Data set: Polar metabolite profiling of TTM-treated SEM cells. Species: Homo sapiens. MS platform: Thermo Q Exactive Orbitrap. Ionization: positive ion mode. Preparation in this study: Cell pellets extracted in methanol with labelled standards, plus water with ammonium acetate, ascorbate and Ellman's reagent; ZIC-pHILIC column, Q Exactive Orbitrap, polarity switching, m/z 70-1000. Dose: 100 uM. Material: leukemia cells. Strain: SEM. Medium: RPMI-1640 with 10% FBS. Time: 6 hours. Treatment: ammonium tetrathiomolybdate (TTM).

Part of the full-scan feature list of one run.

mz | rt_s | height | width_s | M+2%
198.923 | 1151 | 9.9e4 | 26 | -
612.762 | 1151 | 9.7e4 | 21 | -
446.770 | 1151 | 9.4e4 | 25 | -
138.920 | 1151 | 8.9e4 | 28 | -
160.896 | 1152 | 1.4e5 | 11 | -
718.727 | 1152 | 1.3e5 | 21 | -
594.727 | 1152 | 1.2e5 | 30 | -
267.870 | 1152 | 1.1e5 | 22 | -
656.727 | 1152 | 1.1e5 | 24 | -
566.710 | 1152 | 8.9e4 | 19 | -
678.708 | 1154 | 1.4e5 | 31 | -
460.745 | 1156 | 9.7e4 | 19 | -
572.744 | 1156 | 9.6e4 | 22 | -
634.744 | 1156 | 9.6e4 | 25 | -
618.770 | 1159 | 1.3e5 | 40 | -
700.690 | 1159 | 1.1e5 | 30 | -
740.710 | 1160 | 1.1e5 | 14 | -
193.134 | 1162 | 1.7e5 | 73 | -
214.228 | 1165 | 1.1e5 | 77 | -
171.138 | 1166 | 1.9e5 | 83 | -
205.087 | 1168 | 1.1e5 | 73 | -
279.160 | 1169 | 2.0e5 | 75 | -
194.118 | 1175 | 5.0e5 | 73 | -
151.097 | 1175 | 1.5e5 | 79 | -
331.003 | 1175 | 1.3e5 | 76 | -
88.076 | 1176 | 4.0e5 | 74 | -
163.076 | 1177 | 9.2e4 | 71 | -
159.150 | 1178 | 9.0e4 | 71 | -
244.191 | 1180 | 9.4e4 | 73 | -
145.170 | 1184 | 1.8e5 | 78 | -
184.074 | 1184 | 1.3e5 | 76 | -
276.196 | 1186 | 1.5e5 | 76 | -
119.090 | 1186 | 1.2e5 | 77 | -
87.092 | 1186 | 9.5e4 | 34 | -
309.228 | 1187 | 1.4e5 | 57 | -
170.118 | 1187 | 1.3e5 | 74 | -
143.155 | 1189 | 3.8e5 | 71 | -
162.077 | 1189 | 1.9e5 | 71 | -
161.051 | 1189 | 1.8e5 | 42 | -
155.107 | 1189 | 1.4e5 | 84 | -
172.117 | 1189 | 1.1e5 | 73 | -
213.099 | 1190 | 4.6e5 | 71 | -
123.041 | 1190 | 3.3e5 | 46 | 14
190.050 | 1190 | 1.0e5 | 73 | -
449.339 | 1190 | 1.0e5 | 42 | -
210.101 | 1192 | 9.0e4 | 57 | -
139.018 | 1193 | 1.6e5 | 41 | -
75.100 | 1195 | 5.0e5 | 75 | -
239.140 | 1197 | 5.0e5 | 71 | -
194.085 | 1197 | 2.2e5 | 42 | -
226.181 | 1197 | 1.2e5 | 74 | -
241.155 | 1197 | 1.2e5 | 59 | -
270.149 | 1198 | 3.5e5 | 37 | -
214.092 | 1198 | 2.8e5 | 69 | -
180.087 | 1198 | 1.6e5 | 55 | -
202.918 | 1198 | 9.9e4 | 22 | -
119.040 | 1198 | 8.9e4 | 37 | -
186.197 | 1199 | 3.4e5 | 82 | -
143.040 | 1199 | 3.4e5 | 36 | -
164.067 | 1199 | 3.2e5 | 42 | -
237.170 | 1199 | 1.1e5 | 59 | -
186.945 | 1199 | 9.3e4 | 16 | -
